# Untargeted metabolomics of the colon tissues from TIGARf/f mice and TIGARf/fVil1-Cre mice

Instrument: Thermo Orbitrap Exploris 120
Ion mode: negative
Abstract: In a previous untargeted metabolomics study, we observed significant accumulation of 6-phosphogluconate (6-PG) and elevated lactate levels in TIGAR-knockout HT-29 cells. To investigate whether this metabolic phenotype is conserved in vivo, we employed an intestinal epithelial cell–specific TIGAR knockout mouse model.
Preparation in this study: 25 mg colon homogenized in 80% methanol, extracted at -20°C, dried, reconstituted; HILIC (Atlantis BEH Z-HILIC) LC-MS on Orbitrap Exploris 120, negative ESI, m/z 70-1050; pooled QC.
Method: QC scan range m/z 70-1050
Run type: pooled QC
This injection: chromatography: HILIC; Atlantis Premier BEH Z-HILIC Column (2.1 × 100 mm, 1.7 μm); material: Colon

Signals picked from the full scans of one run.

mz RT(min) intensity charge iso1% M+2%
301.9061 5.74 3.0e4 - - -
276.8663 5.74 3.0e4 - - -
522.9493 5.74 2.8e4 - - -
324.8847 5.74 2.4e4 - - -
506.9016 5.75 1.2e5 - - -
260.9631 5.75 6.5e4 - - -
670.9069 5.75 5.9e4 - - -
462.9374 5.75 3.2e4 - - -
465.8285 5.75 2.7e4 - - -
422.9192 5.75 2.6e4 - - -
446.9642 5.76 1.6e5 - - -
550.9483 5.76 9.2e4 - - -
544.9393 5.76 4.2e4 - - -
648.8403 5.76 4.1e4 - - -
340.9155 5.76 3.9e4 - - -
553.9237 5.76 3.5e4 - - -
604.8772 5.76 2.9e4 - - -
367.9346 5.77 9.6e4 - - -
632.9515 5.77 6.9e4 - - -
258.9132 5.77 6.5e4 - - -
424.9691 5.77 4.8e4 - - -
531.9419 5.77 4.4e4 - - -
648.9240 5.77 3.5e4 - - -
440.9458 5.77 3.2e4 - - -
506.9722 5.77 2.6e4 - - -
686.8784 5.77 2.5e4 - - -
241.0118 5.77 2.0e5 - - -
706.9882 5.77 1.2e5 - - -
528.9689 5.77 8.6e4 - - -
685.0058 5.77 7.8e4 - - -
468.9453 5.77 5.6e4 - - -
728.9695 5.77 5.5e4 - - -
449.9383 5.77 5.0e4 - - -
773.0168 5.77 5.0e4 - - -
750.9518 5.77 4.9e4 - - -
566.9227 5.77 2.8e4 - - -
138.0197 5.77 2.4e4 - - -
128.0353 5.78 2.0e5 - - -
691.0144 5.78 8.9e4 - - -
669.0324 5.78 7.4e4 - - -
